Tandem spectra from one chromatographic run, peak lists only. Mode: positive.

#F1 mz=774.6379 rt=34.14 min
[390.267, 17]
[427.197, 15]
[445.017, 12]
[510.315, 81]
[538.273, 19]
[632.395, 33]
[633.112, 13]
[714.147, 21]
[731.243, 100]
[755.557, 23]

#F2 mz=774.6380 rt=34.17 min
[370.820, 25]
[444.862, 22]
[468.412, 20]
[510.269, 80]
[585.765, 51]
[632.198, 41]
[633.360, 32]
[728.575, 24]
[731.257, 100]
[756.528, 29]

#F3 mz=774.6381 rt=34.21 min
[354.801, 17]
[371.014, 32]
[390.099, 16]
[504.260, 21]
[510.305, 86]
[591.177, 30]
[633.312, 42]
[728.069, 26]
[731.249, 100]
[756.274, 25]

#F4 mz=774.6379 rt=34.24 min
[390.312, 21]
[444.885, 24]
[510.230, 64]
[590.997, 38]
[632.299, 31]
[633.372, 60]
[674.965, 27]
[730.314, 25]
[731.373, 100]
[756.399, 23]

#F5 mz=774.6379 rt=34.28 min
[390.211, 39]
[492.336, 27]
[510.368, 17]
[632.352, 21]
[633.298, 51]
[728.331, 26]
[730.719, 21]
[731.436, 100]
[755.609, 20]
[756.306, 22]

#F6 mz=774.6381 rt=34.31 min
[370.911, 25]
[390.162, 21]
[429.181, 28]
[510.342, 75]
[591.730, 25]
[629.592, 18]
[633.538, 34]
[728.036, 20]
[731.440, 100]
[756.790, 24]

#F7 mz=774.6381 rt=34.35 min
[389.969, 28]
[444.488, 13]
[510.323, 58]
[616.327, 15]
[633.323, 100]
[656.404, 12]
[727.446, 20]
[728.098, 29]
[731.197, 83]
[731.770, 12]

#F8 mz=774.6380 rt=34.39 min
[237.076, 22]
[370.140, 23]
[390.219, 35]
[402.098, 28]
[492.325, 26]
[510.160, 59]
[633.399, 100]
[730.783, 26]
[731.336, 95]
[756.891, 22]

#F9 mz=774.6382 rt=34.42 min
[370.955, 8]
[411.447, 9]
[510.508, 30]
[591.137, 9]
[633.259, 73]
[678.798, 9]
[711.045, 8]
[727.907, 20]
[731.344, 100]
[755.273, 8]

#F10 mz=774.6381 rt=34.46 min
[297.006, 9]
[370.958, 19]
[390.040, 11]
[459.236, 8]
[510.045, 7]
[545.194, 7]
[630.495, 10]
[633.409, 28]
[728.568, 8]
[731.330, 100]

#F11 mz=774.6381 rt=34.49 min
[371.064, 13]
[385.168, 11]
[493.827, 10]
[591.369, 11]
[633.381, 69]
[709.209, 10]
[710.917, 15]
[731.266, 100]
[738.632, 22]
[757.818, 17]

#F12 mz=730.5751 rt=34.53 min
[294.162, 11]
[339.102, 17]
[392.126, 100]
[420.175, 3]
[712.283, 8]

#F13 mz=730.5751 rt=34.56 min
[294.189, 12]
[339.102, 17]
[392.105, 100]
[712.284, 9]

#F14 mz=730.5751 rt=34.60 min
[294.182, 11]
[339.095, 18]
[392.113, 100]
[420.099, 4]
[712.232, 8]

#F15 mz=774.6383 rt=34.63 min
[370.830, 9]
[633.329, 100]
[644.530, 8]
[693.707, 16]
[711.218, 8]
[725.042, 12]
[731.134, 16]
[742.253, 13]
[753.693, 8]
[756.342, 11]

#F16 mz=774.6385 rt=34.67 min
[339.114, 11]
[371.068, 16]
[390.287, 11]
[431.038, 10]
[444.994, 36]
[450.169, 19]
[633.388, 100]
[667.283, 9]
[731.102, 27]
[757.051, 22]

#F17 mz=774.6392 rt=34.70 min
[295.005, 10]
[368.968, 17]
[385.029, 32]
[390.044, 25]
[414.919, 14]
[633.203, 100]
[642.288, 10]
[693.216, 12]
[731.088, 13]
[756.729, 14]

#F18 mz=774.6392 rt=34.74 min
[324.926, 23]
[369.228, 26]
[444.839, 46]
[504.207, 35]
[510.326, 29]
[633.328, 100]
[676.864, 24]
[717.367, 41]
[731.613, 56]
[756.269, 38]

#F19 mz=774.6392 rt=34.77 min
[369.263, 10]
[414.908, 13]
[460.250, 12]
[504.255, 12]
[538.276, 9]
[633.382, 100]
[699.497, 11]
[750.968, 9]
[756.137, 16]
[764.920, 16]

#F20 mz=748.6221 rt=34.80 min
[364.031, 17]
[430.494, 18]
[607.333, 100]
[640.697, 16]
[682.324, 30]
[703.154, 15]
[712.960, 16]
[725.007, 19]
[729.967, 41]
[730.710, 45]

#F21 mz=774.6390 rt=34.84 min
[385.288, 7]
[390.052, 21]
[445.036, 6]
[510.319, 10]
[591.324, 8]
[617.551, 6]
[633.242, 100]
[675.279, 6]
[755.812, 23]
[756.361, 19]

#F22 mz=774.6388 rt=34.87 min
[281.016, 13]
[370.880, 7]
[390.185, 22]
[407.984, 10]
[536.248, 8]
[603.460, 7]
[633.245, 100]
[657.926, 10]
[756.414, 37]
[757.067, 10]

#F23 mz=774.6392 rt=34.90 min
[341.048, 10]
[355.038, 10]
[390.058, 27]
[425.210, 9]
[616.461, 17]
[633.442, 100]
[656.884, 7]
[756.364, 20]
[757.117, 19]
[765.279, 12]

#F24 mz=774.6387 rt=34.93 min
[390.307, 30]
[445.046, 8]
[564.360, 7]
[631.668, 14]
[633.281, 100]
[644.328, 12]
[693.162, 9]
[728.343, 11]
[755.360, 8]
[756.298, 10]

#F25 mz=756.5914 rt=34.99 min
[294.154, 10]
[337.237, 7]
[364.064, 17]
[365.142, 22]
[390.121, 8]
[392.091, 100]
[393.266, 3]
[418.197, 6]
[420.104, 38]
[738.277, 12]

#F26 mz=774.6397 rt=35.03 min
[390.124, 7]
[485.281, 7]
[490.119, 7]
[631.454, 9]
[632.789, 29]
[633.478, 100]
[644.355, 14]
[659.286, 6]
[755.852, 9]
[756.422, 22]

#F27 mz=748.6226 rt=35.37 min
[364.209, 26]
[432.915, 12]
[535.491, 14]
[538.824, 14]
[606.858, 10]
[607.385, 100]
[705.288, 12]
[730.267, 28]
[730.840, 42]
[739.706, 10]

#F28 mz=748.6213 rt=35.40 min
[364.116, 45]
[385.228, 71]
[390.054, 74]
[430.950, 43]
[490.706, 98]
[606.992, 100]
[607.505, 61]
[649.053, 54]
[729.215, 37]
[730.411, 83]

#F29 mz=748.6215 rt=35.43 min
[364.044, 28]
[389.870, 24]
[430.905, 17]
[505.576, 17]
[607.402, 100]
[681.931, 40]
[702.421, 21]
[729.957, 22]
[730.680, 86]
[731.402, 25]

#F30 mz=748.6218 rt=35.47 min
[359.266, 15]
[364.175, 17]
[385.368, 17]
[390.057, 14]
[562.132, 14]
[607.318, 72]
[699.345, 21]
[714.524, 13]
[730.355, 100]
[731.021, 31]

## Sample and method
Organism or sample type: Homo sapiens
Preparation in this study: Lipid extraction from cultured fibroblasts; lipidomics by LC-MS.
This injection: material: fibroblast cells; treatment: mock infection
Study: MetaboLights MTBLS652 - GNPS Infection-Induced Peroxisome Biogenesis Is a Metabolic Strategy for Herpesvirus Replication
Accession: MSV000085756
